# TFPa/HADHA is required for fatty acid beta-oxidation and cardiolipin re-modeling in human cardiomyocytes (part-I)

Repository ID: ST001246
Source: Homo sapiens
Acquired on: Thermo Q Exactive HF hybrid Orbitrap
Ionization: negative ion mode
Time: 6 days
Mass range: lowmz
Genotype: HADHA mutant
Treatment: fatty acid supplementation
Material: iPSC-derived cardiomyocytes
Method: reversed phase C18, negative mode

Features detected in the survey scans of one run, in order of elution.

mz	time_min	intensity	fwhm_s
258.252	10.36	1.8e5	8
391.259	10.36	1.8e5	14
672.417	10.36	1.6e5	4
116.971	10.37	4.6e5	73
891.680	10.37	3.5e5	11
777.593	10.37	2.3e5	6
185.911	10.37	1.9e5	4
279.233	10.37	1.7e5	10
917.740	10.37	1.4e5	2
373.011	10.37	1.4e5	7
805.625	10.37	1.4e5	5
1001.808	10.37	1.3e5	4
333.155	10.37	1.3e5	9
159.985	10.37	1.2e5	5
305.023	10.37	1.2e5	5
244.953	10.37	1.1e5	4
240.106	10.37	1.1e5	4
102.956	10.38	2.3e5	41
326.188	10.38	1.2e5	7
820.643	10.38	2.3e5	8
113.060	10.38	1.5e5	9
285.271	10.38	1.3e5	8
137.035	10.38	1.3e5	3
212.129	10.39	7.2e5	4
139.006	10.39	6.5e5	34
212.015	10.39	6.3e5	3
379.269	10.39	5.5e5	6
331.267	10.39	5.1e5	136
577.415	10.39	3.8e5	13
892.683	10.39	2.5e5	11
417.322	10.39	2.4e5	12
245.068	10.39	2.3e5	10
365.267	10.39	2.1e5	4
620.464	10.39	2.1e5	2
294.179	10.39	1.9e5	10
877.665	10.39	1.9e5	4
369.159	10.39	1.7e5	3
705.553	10.39	1.6e5	16
445.354	10.39	1.5e5	4
558.329	10.39	1.4e5	4
391.429	10.39	1.3e5	5
266.963	10.39	1.3e5	6
347.171	10.39	1.3e5	2
395.265	10.39	1.2e5	5
297.280	10.39	1.2e5	3
494.360	10.39	1.2e5	4
832.662	10.39	1.2e5	4
451.311	10.39	1.2e5	5
166.983	10.39	1.1e5	3
605.447	10.40	1.3e5	7
339.327	10.40	1.2e5	2
241.108	10.40	1.2e5	8
132.019	10.41	3.4e5	62
270.975	10.41	2.0e5	26
269.212	10.41	1.4e5	9
450.315	10.42	6.1e5	33
493.359	10.42	2.6e5	9
403.307	10.42	2.0e5	3
469.266	10.42	1.7e5	3
199.170	10.42	1.6e5	5
329.176	10.42	1.1e5	3
406.307	10.42	1.1e5	3
265.148	10.42	1.1e5	3
116.927	10.43	9.0e5	3
481.331	10.43	1.3e5	4
370.244	10.43	1.8e5	12
215.897	10.43	1.6e5	41
117.927	10.43	1.5e5	15
806.628	10.43	1.2e5	6
373.314	10.43	1.1e5	12
212.927	10.44	2.0e5	4
919.710	10.44	1.2e5	6
369.159	10.46	1.2e5	3
212.097	10.46	1.9e5	4
208.354	10.47	1.4e5	6
116.927	10.48	9.4e5	4
101.932	10.49	1.0e6	10
212.056	10.49	2.1e5	6
119.946	10.50	4.9e5	9
109.039	10.51	2.5e5	7
212.093	10.52	2.7e5	6
140.985	10.52	1.4e5	7
212.059	10.52	4.1e5	32
935.731	10.52	1.2e5	3
465.326	10.53	2.0e5	6
122.035	10.53	1.8e5	29
297.243	10.53	1.8e5	23
211.226	10.54	1.8e5	4
279.233	10.54	1.5e5	2
212.924	10.54	1.2e5	3
226.963	10.55	1.2e5	6
240.978	10.55	1.1e5	5
391.318	10.56	1.6e5	6
299.006	10.56	1.3e5	11
212.090	10.56	4.4e5	126
208.351	10.56	1.4e5	5
893.682	10.58	1.3e5	5
215.900	10.58	1.2e5	3
216.934	10.59	1.6e5	16
212.134	10.59	4.7e5	3
109.039	10.61	2.9e5	45
345.137	10.61	1.7e5	10
101.932	10.62	9.8e5	4
127.037	10.62	1.9e5	3
212.093	10.62	1.6e5	3
102.956	10.64	2.4e5	14
369.159	10.64	1.6e5	3
208.353	10.64	1.5e5	10
933.727	10.64	2.9e5	2
291.044	10.64	1.9e5	4
115.075	10.64	1.4e5	4
114.935	10.67	2.5e5	24
143.107	10.67	1.3e5	3
212.131	10.67	8.5e5	29
212.055	10.67	2.4e5	5
258.252	10.67	2.0e5	7
135.035	10.67	1.6e5	31
212.097	10.67	1.2e5	10
239.095	10.68	1.7e5	14
363.202	10.68	1.1e5	4
212.016	10.69	7.8e5	4
212.134	10.69	5.5e5	3
151.039	10.69	2.0e5	18
351.252	10.69	1.7e5	6
248.960	10.69	1.6e5	6
231.052	10.69	1.4e5	5
246.061	10.69	1.2e5	4
262.976	10.70	5.7e5	8
284.991	10.70	2.2e5	4
337.236	10.70	1.9e5	7
341.128	10.70	1.8e5	7
144.027	10.70	1.8e5	15
256.083	10.70	1.6e5	11
333.156	10.70	1.5e5	10
389.291	10.70	1.4e5	9
391.143	10.70	1.3e5	3
180.972	10.70	1.2e5	2
129.975	10.70	3.0e5	21
379.198	10.70	1.7e5	5
185.081	10.70	1.4e5	6
282.252	10.71	2.2e5	4
323.220	10.71	1.7e5	3
172.957	10.71	1.6e5	3
146.024	10.71	1.3e5	5
256.959	10.71	1.2e5	7
321.155	10.71	1.1e5	6
188.971	10.72	5.4e5	146
164.046	10.72	2.4e5	26
893.739	10.72	2.3e5	4
330.964	10.72	2.1e5	7
294.179	10.72	1.6e5	7
391.198	10.72	1.5e5	5
198.059	10.72	1.5e5	7
453.234	10.72	1.3e5	5
395.192	10.72	1.2e5	3
332.270	10.72	1.2e5	2
391.433	10.72	1.1e5	6
263.013	10.72	1.1e5	5
212.127	10.72	4.2e5	3
212.059	10.72	3.8e5	37
212.093	10.72	3.4e5	4
919.754	10.72	3.1e5	4
159.066	10.72	2.1e5	10
143.070	10.72	1.7e5	2
140.985	10.72	1.7e5	7
352.213	10.72	1.5e5	7
326.187	10.72	1.5e5	3
437.239	10.72	1.3e5	4
172.993	10.72	1.3e5	4
159.985	10.72	1.1e5	3
212.020	10.73	7.8e5	6
465.326	10.73	2.4e5	20
394.288	10.73	2.1e5	12
186.039	10.73	1.3e5	5
347.171	10.73	1.2e5	5
129.055	10.73	1.1e5	5
141.022	10.73	1.1e5	4
508.376	10.74	1.8e5	3
130.951	10.74	1.2e5	3
212.056	10.75	2.4e5	6
212.927	10.75	2.3e5	3
143.020	10.75	1.7e5	25
212.099	10.75	1.4e5	10
259.119	10.75	1.2e5	3
121.943	10.76	3.1e5	6
157.970	10.76	2.3e5	4
359.154	10.77	2.8e5	45
211.230	10.77	1.3e5	11
117.008	10.77	1.3e5	4
620.465	10.78	1.4e5	2
117.927	10.78	1.3e5	5
215.900	10.78	1.3e5	9
405.304	10.78	2.9e5	30
493.360	10.78	2.1e5	9
158.938	10.78	1.7e5	11
578.417	10.78	1.6e5	3
1001.809	10.78	1.4e5	4
288.948	10.79	1.1e5	4
212.016	10.82	8.3e5	3
212.127	10.82	3.3e5	3
215.896	10.82	1.3e5	3
101.932	10.83	1.0e6	5
139.006	10.83	6.3e5	7
156.990	10.83	2.0e5	7
115.029	10.83	1.2e5	5
212.134	10.85	5.4e5	5
391.318	10.85	1.5e5	4
145.051	10.85	1.3e5	5
215.897	10.86	1.6e5	8
208.353	10.86	1.5e5	11
212.927	10.87	2.2e5	2
211.227	10.87	2.1e5	2
255.073	10.87	1.9e5	15
157.051	10.87	1.8e5	8
820.643	10.87	1.6e5	5
620.464	10.87	1.4e5	4
185.046	10.87	1.4e5	2
361.187	10.87	1.2e5	3
101.932	10.87	1.0e6	3
116.927	10.87	8.9e5	2
243.953	10.87	8.8e5	9
119.946	10.87	7.6e5	59
141.052	10.87	3.4e5	6
114.935	10.87	2.6e5	24
134.046	10.87	1.9e5	21
877.665	10.87	1.7e5	3
777.593	10.87	1.6e5	5
893.682	10.87	1.4e5	3
831.660	10.88	1.3e5	3
508.376	10.88	1.3e5	3
133.051	10.88	1.2e5	5
363.257	10.89	2.0e5	22
212.097	10.92	2.0e5	12
156.056	10.92	1.2e5	10
158.938	10.93	2.1e5	3
116.927	10.93	9.8e5	4
141.052	10.93	3.2e5	8
305.023	10.93	1.6e5	3
394.263	10.94	4.9e5	12
220.960	10.94	2.9e5	109
933.727	10.94	2.7e5	22
481.331	10.94	1.5e5	7
445.354	10.94	1.2e5	3
337.236	10.95	1.1e5	4
209.066	10.95	1.1e5	3
171.102	10.95	1.9e5	6
212.052	10.97	1.1e5	3
934.730	10.97	2.2e5	4
160.978	10.97	1.6e5	7
117.927	10.97	1.6e5	12
155.001	10.98	3.0e5	202
135.035	10.98	1.8e5	33
208.350	10.98	1.5e5	6
212.056	11.00	2.5e5	10
373.011	11.00	1.6e5	2
919.711	11.00	1.4e5	5
102.931	11.01	3.5e5	21
220.020	11.01	2.1e5	18
469.266	11.01	1.3e5	11
1002.811	11.02	1.2e5	3
256.083	11.04	1.6e5	3
136.051	11.04	1.3e5	2
329.191	11.04	1.3e5	4
373.314	11.04	1.2e5	4
143.070	11.04	1.1e5	3
605.447	11.04	1.1e5	4
297.244	11.05	1.7e5	18
391.429	11.05	1.3e5	17
218.006	11.05	1.3e5	5
151.039	11.07	1.8e5	16
391.259	11.07	1.7e5	32
620.465	11.07	1.4e5	3
369.159	11.07	1.2e5	5
144.027	11.07	1.9e5	6
311.296	11.07	1.5e5	4
241.108	11.07	1.4e5	13
291.044	11.07	1.4e5	2
157.970	11.07	1.3e5	8
166.993	11.07	1.2e5	3
351.252	11.07	1.2e5	4
256.959	11.08	1.1e5	7
212.130	11.10	8.4e5	13
139.006	11.10	5.2e5	2
383.175	11.10	2.6e5	6
921.771	11.11	1.4e5	4
215.897	11.11	1.4e5	5
204.940	11.11	1.2e5	6
140.985	11.12	1.8e5	7
508.376	11.12	1.5e5	4
330.964	11.12	1.5e5	7
160.979	11.13	1.4e5	2
212.052	11.14	1.6e5	3
132.056	11.15	2.2e5	49
212.016	11.16	7.1e5	9
215.900	11.16	1.4e5	13
1115.894	11.16	1.1e5	9
403.307	11.17	1.7e5	2
139.006	11.18	6.7e5	3
493.360	11.18	1.7e5	6
212.097	11.19	1.7e5	6
227.092	11.19	1.3e5	3
208.353	11.20	1.4e5	4
216.934	11.20	2.0e5	27
269.212	11.20	1.4e5	7
578.418	11.21	1.3e5	3
240.106	11.21	1.3e5	6
122.035	11.22	1.8e5	8
365.267	11.22	1.5e5	5
104.953	11.22	1.3e5	4
185.911	11.23	2.1e5	8
820.644	11.23	2.0e5	3
340.941	11.23	1.7e5	3
391.259	11.23	1.7e5	12
345.137	11.23	1.5e5	2
805.626	11.23	1.4e5	5
389.291	11.23	1.3e5	8
873.707	11.23	1.1e5	5
212.098	11.23	1.2e5	3
212.056	11.26	2.8e5	11
919.713	11.26	1.3e5	2
178.942	11.26	1.2e5	5
469.266	11.27	1.6e5	5
212.133	11.29	7.9e5	7
132.019	11.30	2.9e5	20
117.927	11.31	1.4e5	11
212.019	11.31	8.0e5	15
158.938	11.31	2.4e5	4
140.985	11.31	1.4e5	3
395.265	11.31	1.3e5	4
185.046	11.31	1.2e5	3
222.955	11.31	1.1e5	4
220.020	11.32	2.4e5	21
120.056	11.34	3.2e5	45
212.927	11.35	1.9e5	7
212.016	11.36	5.5e5	5
394.263	11.38	5.8e5	16
159.978	11.38	4.5e5	25
160.973	11.38	4.1e5	26
160.979	11.38	1.8e5	11
240.978	11.39	1.5e5	20
369.241	11.41	8.7e5	25
212.059	11.41	4.3e5	30
481.331	11.41	2.0e5	9
705.554	11.41	1.9e5	3
208.353	11.41	1.5e5	6
139.006	11.41	6.5e5	18
158.071	11.41	1.2e5	2
345.155	11.41	1.2e5	1
226.054	11.42	1.2e5	4
212.132	11.43	7.7e5	6
212.015	11.43	5.6e5	2
212.100	11.43	1.2e5	12
820.643	11.44	1.6e5	6
114.935	11.45	2.7e5	24
345.138	11.45	1.5e5	2
347.171	11.45	1.2e5	5
134.046	11.45	2.4e5	39
226.963	11.45	1.5e5	6
305.023	11.46	1.6e5	7
1002.811	11.46	1.2e5	5
1115.894	11.46	1.2e5	8
211.229	11.48	1.6e5	7
891.680	11.48	1.5e5	4
212.097	11.48	1.3e5	9
493.360	11.49	1.6e5	8
156.980	11.51	7.9e5	26
223.020	11.52	3.7e5	85
212.052	11.52	1.8e5	12
115.075	11.52	1.3e5	12
121.028	11.52	2.0e5	20
185.910	11.52	1.4e5	2
225.113	11.52	1.3e5	3
212.100	11.54	1.7e5	5
208.350	11.54	1.5e5	8
116.927	11.55	9.8e5	3
141.052	11.55	5.4e5	7
209.004	11.55	4.1e5	54
102.956	11.55	4.0e5	9
129.975	11.55	3.6e5	58
294.179	11.55	2.6e5	3
453.234	11.55	2.4e5	3
256.083	11.55	2.2e5	8
297.244	11.55	2.2e5	8
395.192	11.55	2.2e5	3
437.239	11.55	2.1e5	3
118.968	11.55	2.1e5	9
144.027	11.55	1.9e5	4
435.224	11.55	1.7e5	6
279.233	11.55	1.5e5	4
215.092	11.55	1.5e5	3
145.050	11.55	1.5e5	6
227.092	11.55	1.5e5	3
173.081	11.55	1.4e5	4
373.011	11.55	1.4e5	8
347.171	11.55	1.3e5	9
375.203	11.55	1.3e5	7
285.271	11.55	1.3e5	7
338.198	11.55	1.2e5	5
403.197	11.55	1.2e5	3
344.979	11.55	5.4e5	7
